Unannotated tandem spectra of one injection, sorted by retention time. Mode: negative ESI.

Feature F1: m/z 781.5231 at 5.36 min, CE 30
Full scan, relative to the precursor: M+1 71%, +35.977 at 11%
471.3096 2
470.2982 7
469.2949 100
439.2840 2
391.2772 4
390.2719 9
389.2684 10
311.2221 25
293.2121 2

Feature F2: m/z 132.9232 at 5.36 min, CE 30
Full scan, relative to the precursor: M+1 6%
132.9231 43
116.9203 3
115.9204 100
100.9334 24

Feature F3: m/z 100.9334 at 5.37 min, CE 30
101.0243 1
100.9333 100
99.9257 1

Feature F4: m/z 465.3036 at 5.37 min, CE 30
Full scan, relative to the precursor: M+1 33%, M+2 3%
465.3026 100
96.9599 7

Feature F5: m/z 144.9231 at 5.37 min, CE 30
144.9233 2
100.9334 100

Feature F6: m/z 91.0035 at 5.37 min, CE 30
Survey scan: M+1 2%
44.9981 100

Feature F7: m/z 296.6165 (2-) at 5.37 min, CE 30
497.2775 1
496.2725 3
296.6161 100
134.8943 2
96.9599 4

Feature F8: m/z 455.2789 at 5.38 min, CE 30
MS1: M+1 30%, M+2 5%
455.2831 100
411.2878 4
409.2840 3
408.2830 2
393.2782 5
387.2520 1
227.2018 2
180.0665 1
116.9285 1
100.9338 1
96.9598 1
60.9930 1

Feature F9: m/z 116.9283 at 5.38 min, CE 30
116.9283 100
99.9257 1

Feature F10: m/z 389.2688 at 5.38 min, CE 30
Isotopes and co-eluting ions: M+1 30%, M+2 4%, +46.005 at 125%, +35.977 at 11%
389.2676 100
345.2785 1

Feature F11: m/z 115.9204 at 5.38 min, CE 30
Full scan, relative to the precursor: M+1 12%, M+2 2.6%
115.9204 100
99.9257 4

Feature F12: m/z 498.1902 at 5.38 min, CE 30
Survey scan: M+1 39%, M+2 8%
498.1893 46
462.1683 23
438.2980 14
436.1900 36
434.1766 15
418.1783 67
393.1839 56
375.1739 13
367.1685 42
352.2594 34
334.2502 12
309.2545 41
269.2483 31
252.9542 22
207.9819 13
170.9389 11
162.8389 10
125.9287 12
116.9282 32
115.9442 19
100.9334 100
96.9600 17

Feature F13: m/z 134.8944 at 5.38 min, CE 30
134.9213 1
134.9155 1
134.8943 100
134.8661 2

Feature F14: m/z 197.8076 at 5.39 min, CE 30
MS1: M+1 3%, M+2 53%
197.8075 100
162.8387 64
160.8418 23

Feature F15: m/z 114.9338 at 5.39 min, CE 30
114.9338 100
99.9257 4
97.9312 2

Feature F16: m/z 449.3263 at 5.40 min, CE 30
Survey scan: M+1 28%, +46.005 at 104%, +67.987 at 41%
449.3228 100
419.3154 8
407.2802 2
405.3003 2
401.3049 17
401.2363 1
389.2699 2
383.2948 1
305.2103 1
152.9954 2
124.0072 1
78.9588 1
59.0138 1

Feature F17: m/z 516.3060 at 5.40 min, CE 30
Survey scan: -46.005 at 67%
516.3065 100
471.3076 2
470.2986 13
469.2974 2
458.2922 1
116.9280 3
96.9603 1
80.9647 1

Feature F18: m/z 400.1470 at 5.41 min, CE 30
400.1466 14
364.1699 8
284.2418 5
255.2327 3
124.0071 100
118.8995 3
114.0196 3
103.9127 3

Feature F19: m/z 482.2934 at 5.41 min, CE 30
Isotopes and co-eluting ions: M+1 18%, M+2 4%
482.2942 100
439.2837 2
421.2751 1
402.2315 1
395.2204 2
255.2324 8
164.0715 1
152.9956 6
116.9282 1
100.9337 1
96.9601 1

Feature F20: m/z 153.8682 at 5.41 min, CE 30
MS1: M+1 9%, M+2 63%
153.8683 100

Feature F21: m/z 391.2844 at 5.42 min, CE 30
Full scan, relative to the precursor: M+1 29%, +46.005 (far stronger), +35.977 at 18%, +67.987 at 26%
391.4177 1
391.2832 100
391.1788 1
391.1501 1

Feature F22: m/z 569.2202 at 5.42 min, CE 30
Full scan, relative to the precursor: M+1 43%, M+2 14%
569.2197 100
555.1979 1
554.1970 6
551.2077 3
536.1879 1
525.2264 1
510.2054 3
509.3420 1
508.3387 2
507.2308 1
492.1931 2
284.2671 2
283.2633 6
171.0061 1
116.9282 1
100.9334 20
99.9258 1

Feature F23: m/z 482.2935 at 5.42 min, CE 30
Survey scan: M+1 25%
482.2939 12
447.3106 3
439.2830 13
421.2734 20
256.2353 2
255.2672 2
255.2324 100
255.1976 2
227.0323 6
152.9956 16
100.9334 10
60.9930 3

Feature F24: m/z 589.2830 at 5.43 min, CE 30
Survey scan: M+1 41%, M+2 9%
589.2829 100
453.2293 2
198.8638 3
116.9285 1
96.9598 2

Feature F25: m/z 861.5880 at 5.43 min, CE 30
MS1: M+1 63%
470.2978 7
469.2941 100

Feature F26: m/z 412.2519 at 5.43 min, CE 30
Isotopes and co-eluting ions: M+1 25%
412.2515 100
376.1281 1

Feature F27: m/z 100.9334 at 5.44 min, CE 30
100.9614 1
100.9334 100
99.9257 1

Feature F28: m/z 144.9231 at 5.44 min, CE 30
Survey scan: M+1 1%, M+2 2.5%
100.9333 100

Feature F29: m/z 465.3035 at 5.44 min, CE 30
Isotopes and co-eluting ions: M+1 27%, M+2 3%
465.3034 100
96.9599 8

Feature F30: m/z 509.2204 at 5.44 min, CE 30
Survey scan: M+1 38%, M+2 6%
463.3481 5
281.2479 100
227.0314 5
152.9955 12
140.0116 22
116.9283 10
100.9334 4
96.9600 7
78.9589 5

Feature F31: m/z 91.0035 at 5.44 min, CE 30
44.9981 100

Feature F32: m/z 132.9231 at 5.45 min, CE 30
132.9230 43
116.9203 3
115.9204 100
100.9334 22

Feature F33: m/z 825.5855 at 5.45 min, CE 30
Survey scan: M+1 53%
434.2988 7
433.2944 100
392.2887 4
391.2839 86

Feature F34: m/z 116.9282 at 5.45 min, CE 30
116.9282 100
99.9255 1

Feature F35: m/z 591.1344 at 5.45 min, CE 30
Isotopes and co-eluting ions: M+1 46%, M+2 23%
591.1392 2
573.1227 2
415.3203 3
201.8586 6
200.8584 100
184.8637 3

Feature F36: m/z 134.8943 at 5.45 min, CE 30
134.9215 1
134.8943 100
134.8677 2

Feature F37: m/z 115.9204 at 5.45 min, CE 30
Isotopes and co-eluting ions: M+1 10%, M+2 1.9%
115.9204 100
99.9256 5

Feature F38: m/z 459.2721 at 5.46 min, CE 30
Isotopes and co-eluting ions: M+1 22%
459.2670 100
415.3163 5
413.2610 3
397.3097 4
392.2823 3
391.3784 1
391.2840 59
372.0620 1
165.0731 2
164.0701 3
116.9280 4
109.0652 1
100.9333 8
99.9255 8
51.0309 5

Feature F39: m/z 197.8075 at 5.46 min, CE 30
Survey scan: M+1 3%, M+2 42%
197.8075 100
162.8387 63
160.8418 26

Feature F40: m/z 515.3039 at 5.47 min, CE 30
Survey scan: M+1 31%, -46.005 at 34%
515.3022 100
469.2951 1
200.8580 1

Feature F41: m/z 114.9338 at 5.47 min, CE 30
114.9338 100
99.9257 4
97.9311 2

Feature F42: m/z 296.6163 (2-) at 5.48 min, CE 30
497.2802 1
496.2731 3
296.6162 100
134.8943 2
96.9600 3
79.9572 1

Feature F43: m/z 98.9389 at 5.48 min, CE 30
98.9389 100
71.0136 1
55.0189 2
53.9766 1

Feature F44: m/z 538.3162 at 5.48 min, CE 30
493.2104 9
451.2817 41
447.2032 3
437.2646 9
390.2997 2
253.2167 4
171.0063 4
164.0713 22
152.9955 100
124.0074 2
113.0248 2
78.9590 11

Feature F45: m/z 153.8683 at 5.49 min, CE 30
153.8683 100

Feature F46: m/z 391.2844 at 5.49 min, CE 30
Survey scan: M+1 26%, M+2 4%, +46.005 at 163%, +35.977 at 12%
391.4161 1
391.3878 1
391.2822 100
391.1776 1
391.1482 1

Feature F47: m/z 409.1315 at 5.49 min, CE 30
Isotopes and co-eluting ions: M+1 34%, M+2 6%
409.1323 100
391.1223 9
373.1134 10
372.2590 3
365.1406 4
337.1842 4
329.1212 7
266.0255 3
237.0224 8
234.0338 3
223.0443 3
167.1079 3
152.9956 50
131.1487 3
116.9283 75
100.9334 43
99.9258 10
95.9219 2
84.9385 3
80.9650 3
79.9572 16
78.9589 6

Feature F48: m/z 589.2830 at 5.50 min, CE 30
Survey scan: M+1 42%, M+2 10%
589.2826 100
554.2376 1
453.2297 2
443.3513 1
350.2361 1
336.2224 1
333.2099 1
200.8583 1
198.8640 12
116.9282 1
100.9333 1
96.9598 2

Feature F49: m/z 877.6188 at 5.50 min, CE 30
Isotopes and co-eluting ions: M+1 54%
832.4934 4
486.3303 7
485.3263 100
485.1796 3
484.3148 2
441.2987 3

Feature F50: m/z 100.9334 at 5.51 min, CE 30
100.9333 100
99.9255 1

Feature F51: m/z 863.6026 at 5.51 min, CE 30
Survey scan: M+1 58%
472.3133 6
471.3098 100

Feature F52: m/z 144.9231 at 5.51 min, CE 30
101.9335 2
100.9334 100

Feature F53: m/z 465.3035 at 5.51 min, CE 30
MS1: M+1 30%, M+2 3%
465.3027 100
96.9599 7

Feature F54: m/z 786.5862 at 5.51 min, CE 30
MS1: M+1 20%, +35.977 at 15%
394.2932 27
393.2899 85
392.2871 100
391.2841 51

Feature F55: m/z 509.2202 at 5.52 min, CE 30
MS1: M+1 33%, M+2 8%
474.2061 21
473.3190 2
473.2032 3
471.3099 5
463.3448 5
281.2886 2
281.2480 100
227.0320 7
152.9956 14
140.0115 22
116.9283 65
96.9599 27
78.9589 5

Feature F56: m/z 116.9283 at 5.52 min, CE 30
116.9283 100
99.9257 1

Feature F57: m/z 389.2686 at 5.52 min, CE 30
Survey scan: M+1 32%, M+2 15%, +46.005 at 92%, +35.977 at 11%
389.2674 100
345.2785 1

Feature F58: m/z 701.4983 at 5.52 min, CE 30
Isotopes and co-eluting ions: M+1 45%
393.2906 34
392.2874 61
391.2842 44
312.2252 5
311.2213 100
310.2098 41
309.2065 34
293.2028 21
292.1992 49
291.1958 44
266.2210 2
248.2099 3
247.2061 5
211.1227 6
210.1213 27
209.1179 44
165.1285 2
116.9280 4
78.9590 3

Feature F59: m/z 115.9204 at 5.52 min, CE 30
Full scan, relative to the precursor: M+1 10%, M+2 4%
115.9204 100
99.9256 4

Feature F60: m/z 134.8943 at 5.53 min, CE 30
134.8943 100
117.9176 1

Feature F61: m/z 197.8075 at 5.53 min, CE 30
197.8075 100
162.8387 68
160.8418 28

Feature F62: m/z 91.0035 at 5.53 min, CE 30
44.9981 100

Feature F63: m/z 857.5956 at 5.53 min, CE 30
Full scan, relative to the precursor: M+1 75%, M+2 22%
466.3064 6
465.3030 100
464.3492 3
279.2327 2

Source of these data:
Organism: Mus musculus
Acquired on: Thermo Orbitrap Exploris 120
Preparation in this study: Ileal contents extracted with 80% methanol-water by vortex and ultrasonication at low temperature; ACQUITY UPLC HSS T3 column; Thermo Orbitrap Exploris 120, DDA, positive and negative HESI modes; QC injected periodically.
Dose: 24 mg/kg
Extract: 80% methanol-water
Treatment: sodium fluoride (gavage)
Time: 8 weeks
Material: ileal contents
Strain: C57BL/6J
Dataset: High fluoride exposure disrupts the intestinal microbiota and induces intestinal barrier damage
